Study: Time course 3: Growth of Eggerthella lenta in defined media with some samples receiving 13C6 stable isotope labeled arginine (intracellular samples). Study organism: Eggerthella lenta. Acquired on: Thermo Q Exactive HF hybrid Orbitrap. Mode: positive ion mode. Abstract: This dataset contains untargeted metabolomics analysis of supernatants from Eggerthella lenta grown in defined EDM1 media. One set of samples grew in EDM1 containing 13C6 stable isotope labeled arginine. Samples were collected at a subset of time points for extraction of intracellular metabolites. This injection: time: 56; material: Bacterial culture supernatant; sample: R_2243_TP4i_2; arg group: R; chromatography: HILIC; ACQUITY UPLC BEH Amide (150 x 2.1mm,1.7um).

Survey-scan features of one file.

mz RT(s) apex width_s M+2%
141.0912 67 3.4e5 4 -
499.3721 67 3.2e5 2 -
169.0859 67 3.1e5 2 -
185.9835 67 3.0e5 11 -
101.0599 67 3.0e5 6 -
224.1284 67 2.5e5 5 -
184.5400 67 2.4e5 5 -
159.1130 67 2.2e5 9 -
100.5101 67 2.0e5 6 -
110.5219 67 1.8e5 3 -
119.0718 67 1.4e5 7 -
210.0589 67 6.9e5 5 -
99.5124 67 6.4e5 3 -
130.1592 67 5.6e5 3 -
316.3213 67 5.4e5 2 -
111.0442 67 4.9e5 2 -
182.1905 67 4.8e5 3 -
97.5145 67 4.3e5 3 -
84.0809 67 3.4e5 8 -
213.2132 67 3.3e5 5 -
87.0041 67 3.2e5 4 -
272.2950 67 3.2e5 2 -
128.0707 67 3.1e5 10 -
182.1178 67 3.1e5 5 -
183.9851 67 3.0e5 9 -
330.2467 67 2.6e5 2 -
304.8923 67 2.6e5 4 -
288.2901 67 2.4e5 5 -
274.2743 67 2.2e5 4 -
181.0262 68 6.6e5 2 -
105.0449 68 4.0e5 11 -
212.1650 68 4.0e5 3 -
226.0838 68 3.9e5 2 -
230.1757 68 3.9e5 4 -
198.0525 68 3.7e5 2 -
196.1334 68 3.3e5 3 -
198.1770 68 3.0e5 11 -
223.1545 68 2.8e5 4 -
168.1022 68 1.7e5 5 -
318.9081 68 1.2e5 7 -
95.0492 69 2.8e5 11 -
77.0374 69 2.3e5 10 -
159.0268 69 1.0e5 5 -
214.1124 70 4.4e5 3 -
196.1804 70 1.9e5 6 -
213.2077 70 1.7e5 5 -
182.9687 70 1.2e5 8 -
216.1599 70 1.1e5 3 -
218.0913 70 8.7e4 3 -
394.3529 70 7.7e4 9 -
197.1675 70 7.5e4 2 -
192.1383 70 2.6e5 12 -
148.1333 70 1.9e5 4 -
501.8067 70 1.7e5 4 -
394.9076 70 1.3e5 4 -
144.9501 70 1.0e5 18 -
182.1539 70 9.7e4 5 -
148.1122 70 9.2e4 6 -
141.9997 70 6.9e4 7 -
355.8767 71 3.7e5 5 -
214.9772 71 1.8e5 4 -
373.8873 71 1.5e5 3 -
252.9729 71 1.1e5 2 -
173.9850 71 1.0e5 7 -
293.8825 71 8.2e4 6 -
97.0398 71 7.7e4 9 -
286.2744 71 6.4e5 5 -
182.9763 71 4.5e5 14 -
131.9300 71 3.2e5 6 -
143.9811 71 1.3e5 8 -
404.8164 71 1.2e5 5 -
169.9774 71 1.2e5 18 -
539.7252 71 1.1e5 6 -
394.7933 71 1.0e5 6 -
393.7953 71 9.5e4 6 -
245.8656 71 9.0e4 7 -
133.9270 71 8.7e4 7 -
218.2121 71 7.2e4 3 -
137.0002 72 3.9e5 10 -
120.0809 72 2.8e5 12 -
378.8136 72 2.4e5 5 -
505.7497 72 2.3e5 6 -
125.9724 72 2.2e5 10 -
174.9533 72 2.2e5 5 -
115.0868 72 2.1e5 10 -
184.9895 72 2.0e5 11 -
407.8243 72 1.8e5 6 -
182.9982 72 1.7e5 13 -
127.9796 72 1.6e5 5 -
235.9137 72 1.5e5 5 -
136.0620 72 1.3e5 5 -
314.8500 72 1.3e5 6 -
183.0301 72 1.3e5 7 -
304.9028 72 1.2e5 6 -
201.9763 72 1.2e5 6 -
89.1074 72 1.1e5 20 -
537.7275 72 1.1e5 5 -
235.0262 72 1.1e5 5 -
400.8221 72 1.0e5 22 -
201.8655 72 9.5e4 3 -
288.1990 72 9.3e4 3 -
127.9678 72 9.2e4 25 -
363.7895 72 8.9e4 3 -
118.9430 72 8.9e4 27 -
363.8015 72 7.2e4 4 -
82.2276 72 6.8e4 2 -
409.8201 72 6.2e4 4 -
172.9566 72 6.1e5 8 -
128.9509 72 5.6e5 13 -
299.9130 72 5.2e5 5 -
464.7231 72 4.4e5 5 -
327.9185 72 4.2e5 5 -
158.9490 72 4.1e5 6 -
201.9916 72 3.2e5 6 -
182.9776 72 3.2e5 9 -
357.8239 72 2.6e5 4 -
137.9878 72 2.3e5 10 -
233.9151 72 2.0e5 5 -
318.8869 72 1.9e5 5 -
316.7972 72 1.7e5 6 -
336.8032 72 1.7e5 4 -
536.7278 72 1.5e5 6 -
115.9795 72 1.5e5 4 -
276.8972 72 1.5e5 5 -
226.0124 72 1.4e5 10 -
155.9744 72 1.3e5 12 -
462.7274 72 1.3e5 4 -
651.6799 72 1.3e5 4 -
71.9723 72 1.2e5 9 -
391.7966 72 1.1e5 3 -
116.9518 72 1.0e5 11 -
362.8027 72 9.9e4 8 -
309.8955 72 9.5e4 9 -
410.8036 72 8.6e4 5 -
437.7966 72 7.9e4 5 -
228.0083 72 7.9e4 2 -
98.0714 72 7.9e4 4 -
177.9802 72 6.9e4 5 -
182.9950 73 4.9e5 27 -
160.9646 73 3.7e5 6 -
169.1701 73 3.1e5 21 -
214.0350 73 3.1e5 4 -
196.1803 73 2.3e5 5 -
99.0137 73 2.1e5 3 -
163.9651 73 1.4e5 12 -
258.8863 73 1.3e5 6 -
277.8605 73 1.2e5 7 -
248.8633 73 1.2e5 4 -
247.2170 73 1.1e5 18 -
196.1336 73 1.0e5 4 -
196.1889 73 9.6e4 4 -
174.1280 73 9.4e4 5 -
540.7252 73 8.0e4 6 -
111.0203 73 3.7e5 7 -
176.9599 73 8.7e4 4 -
336.9096 74 1.2e5 2 -
164.1435 74 7.8e4 4 -
89.5068 74 5.8e5 5 -
140.1072 74 5.3e5 5 -
163.9908 74 2.2e5 5 -
77.9989 74 1.2e5 9 -
110.5219 74 1.1e5 6 -
99.5124 75 3.9e5 6 -
400.9733 75 2.7e5 2 -
359.9466 75 2.6e5 3 -
99.0139 75 2.0e5 2 -
87.0041 75 1.5e5 6 -
109.0225 75 1.4e5 6 -
214.0602 75 1.4e5 7 -
97.9652 75 1.0e5 16 -
363.9204 75 5.3e5 2 -
320.8815 75 3.0e5 2 -
448.3380 75 1.6e5 3 -
98.0137 75 9.9e4 11 -
108.5177 75 8.0e4 7 -
200.0739 75 6.0e4 7 -
441.3300 76 1.3e5 2 -
253.0479 76 5.9e4 3 -
193.1701 76 6.2e5 25 -
141.9534 76 3.6e5 3 -
114.0836 76 2.6e5 3 -
126.1279 76 1.5e5 6 -
212.1285 76 1.1e5 9 -
266.2593 76 9.8e4 12 -
117.0739 76 6.0e4 5 -
221.2019 77 3.4e5 21 -
114.0853 77 3.0e5 5 -
200.1918 77 1.2e5 6 -
213.1970 77 1.0e5 18 -
140.9668 77 9.5e4 8 -
264.2442 77 7.2e4 12 -
111.0555 77 6.0e4 4 -
197.1664 77 5.2e4 7 -
214.0342 77 3.8e5 6 -
73.0649 77 8.5e4 8 -
114.4346 78 1.2e5 8 -
113.7496 78 1.1e5 5 -
313.1442 78 9.3e4 15 -
141.4841 78 6.2e4 5 -
74.0602 79 1.7e5 25 -
114.1118 79 1.5e5 4 -
223.1545 79 1.5e5 4 -
233.1220 79 1.1e5 5 -
74.0936 79 9.6e4 3 -
197.1669 79 6.8e4 18 -
117.1105 79 6.6e4 20 -
356.0441 79 5.4e4 4 -
211.1997 79 3.0e5 36 -
91.0543 79 7.8e4 4 -
235.0260 79 7.4e4 3 -
438.3790 79 6.6e4 8 -
209.9458 79 3.3e5 3 -
291.9991 79 2.5e5 4 -
464.8906 79 2.0e5 4 -
373.8871 79 2.0e5 4 -
115.9595 79 1.5e5 4 -
156.9860 79 1.4e5 3 -
309.2539 79 1.4e5 6 -
501.8067 79 1.3e5 4 -
183.0320 79 1.2e5 5 -
113.7498 79 1.0e5 6 -
395.9065 79 9.8e4 2 -
196.2194 79 8.1e4 16 -
293.9997 79 8.0e4 4 -
155.1181 79 7.2e4 10 -
151.1313 79 6.1e4 4 -
355.8765 80 3.9e5 4 -
99.5124 80 3.3e5 32 -
168.1579 80 3.1e5 37 -
248.9777 80 2.0e5 3 -
394.9078 80 1.7e5 4 -
249.9759 80 1.2e5 2 -
254.9686 80 1.1e5 4 -
227.9569 80 9.9e4 3 -
114.1070 80 9.2e4 8 -
118.1228 80 7.4e4 31 -
220.1328 80 6.6e4 5 -
311.2696 80 5.4e4 7 -
339.1371 81 9.2e4 3 -
96.0809 82 4.8e5 12 -
117.1023 82 9.6e4 12 -
165.1389 82 9.6e4 15 -
117.0739 82 6.7e4 3 -
99.0999 82 5.5e4 7 -
108.0810 82 5.1e4 5 -
137.9986 82 5.0e4 6 -
115.0887 82 4.5e5 9 -
107.0731 82 2.5e5 4 -
327.1740 82 1.6e5 9 -
99.0137 82 1.1e5 4 -
133.0763 82 1.0e5 4 -
256.0459 82 7.7e4 5 -
110.0602 82 7.5e4 6 -
330.3007 83 2.0e5 14 -
212.2120 83 1.9e5 26 -
330.2464 83 1.6e5 8 -
224.9886 83 1.5e5 49 -
170.0966 83 1.4e5 11 -
408.7878 83 1.2e5 19 -
195.1129 83 9.7e4 5 -
232.1133 83 8.2e4 5 -
229.1919 83 6.9e4 8 -
139.9925 83 6.4e4 5 -
281.2699 83 5.8e4 8 -
181.1389 83 4.7e4 4 -
302.2694 83 4.5e5 27 -
144.9763 83 2.0e5 11 -
154.9671 83 1.4e5 40 -
313.9291 83 1.4e5 6 -
174.1491 83 1.4e5 2 -
304.8919 83 1.1e5 20 -
186.1685 83 1.1e5 31 -
99.9692 83 9.8e4 13 -
385.3792 83 7.5e4 5 -
105.0700 83 6.6e4 45 -
258.8860 83 6.1e4 3 -
304.9022 83 6.1e4 9 -
394.7937 83 5.3e4 3 -
183.9850 84 2.3e5 8 -
214.1275 84 1.3e5 7 -
272.9027 84 1.2e5 23 -
190.9788 84 1.1e5 31 -
172.1529 84 8.8e4 16 -
289.2935 84 6.1e4 14 -
298.8930 84 8.8e4 11 -
91.0544 84 8.0e4 24 -
151.1313 84 6.7e4 11 -
136.0216 84 5.0e4 4 -
129.1024 84 4.8e4 6 -
111.0204 85 3.2e5 39 -
144.9770 85 1.5e5 4 -
99.9481 85 6.1e4 14 -
236.2129 85 5.2e4 5 -
198.1492 85 5.2e5 2 -
216.1598 85 4.2e5 2 -
182.9761 85 3.5e5 9 -
224.2009 85 2.8e5 331 -
211.1806 85 1.6e5 34 -
200.9724 85 1.4e5 64 -
187.9849 85 1.0e5 51 -
160.1334 85 8.5e4 15 -
99.0554 85 8.3e4 10 -
540.7249 85 6.4e4 4 -
309.8955 85 6.3e4 29 -
505.7497 85 5.3e4 6 -
146.0273 85 5.0e4 4 -
161.9735 85 4.6e4 5 -
214.1489 86 3.5e5 5 -
182.9766 86 3.2e5 12 -
96.9610 86 2.7e5 30 -
209.1382 86 2.7e5 7 -
183.1497 86 2.5e5 50 -
196.1615 86 2.5e5 9 -
289.0273 86 1.3e5 2 -
141.9911 86 1.0e5 10 -
366.7983 86 9.8e4 11 -
536.7279 86 8.0e4 9 -
196.2218 86 7.8e4 9 -
217.0981 86 7.5e4 21 -
190.1231 86 7.1e4 54 -
158.9981 86 6.9e4 13 -
104.9591 86 6.1e4 25 -
143.0897 86 5.4e4 8 -
222.2055 86 4.7e4 4 -
201.8655 86 4.5e4 3 -
215.1052 87 1.2e5 7 -
97.9728 87 8.5e4 5 -
218.0913 87 4.7e4 3 -
171.1856 87 4.3e4 8 -
60.0446 87 5.4e5 14 -
138.0916 87 4.4e5 8 -
214.1439 87 2.9e5 6 -
96.0445 87 1.9e5 8 -
213.2075 87 1.2e5 7 -
113.0710 87 1.1e5 9 -
449.8145 87 8.4e4 17 -
220.1704 87 8.3e4 31 -
234.1153 87 7.3e4 34 -
214.1122 88 2.8e5 6 -
214.0638 88 1.4e5 8 -
214.9776 88 1.1e5 7 -
165.1125 88 9.1e4 5 -
233.1220 88 7.4e4 19 -
314.0147 88 7.4e4 21 -
183.0044 88 6.1e4 6 -
219.0482 88 4.6e4 6 -
128.9632 88 3.9e4 5 -
144.9922 88 8.6e4 19 -
196.1836 88 8.5e4 7 -
197.1680 88 8.3e4 14 -
122.9642 88 4.6e4 5 -
272.2951 89 3.9e5 25 -
184.1337 89 2.1e5 3 -
202.1435 89 1.2e5 2 -
182.9684 89 7.3e4 14 -
114.9353 89 5.5e4 11 -
175.0868 89 5.2e4 6 -
258.8860 89 5.2e4 5 -
177.9991 89 5.1e4 4 -
181.1390 89 4.8e4 5 -
214.0333 89 3.6e5 10 -
98.0602 89 9.3e4 20 -
99.0137 89 8.5e4 2 -
196.1191 89 8.0e4 29 -
90.5071 89 7.0e4 12 -
187.9812 89 6.1e4 7 -
77.9989 89 5.8e4 17 -
111.0555 89 4.8e4 10 -
86.0602 90 5.8e5 5 -
161.0923 90 1.1e5 4 -
183.0327 90 7.0e4 7 -
73.0843 90 6.6e4 35 -
144.9505 90 6.4e4 27 -
336.8033 90 5.8e4 6 -
223.0544 90 5.1e4 6 -
176.1439 90 4.8e4 13 -
104.0707 90 1.1e5 8 -
288.1991 90 1.1e5 8 -
174.1280 90 1.0e5 38 -
85.0761 90 1.0e5 20 -
167.0897 90 9.7e4 6 -
97.0762 90 8.6e4 34 -
117.9597 90 8.4e4 35 -
76.0394 90 7.2e4 25 -
220.1327 90 6.2e4 10 -
651.6801 90 5.8e4 7 -
200.0744 90 3.9e4 6 -
141.9995 91 6.3e4 40 -
117.0741 91 5.1e4 5 -
137.9986 91 4.4e4 7 -
293.8827 91 4.3e4 8 -
145.1054 91 4.2e4 6 -
97.0398 92 1.2e5 7 -
285.2901 92 5.8e4 6 -
239.2315 92 4.7e4 7 -
88.9685 92 4.1e4 5 -
214.2109 92 3.9e4 4 -
99.0137 92 9.9e4 2 -
140.9667 92 7.3e4 3 -
221.9939 92 6.0e4 36 -
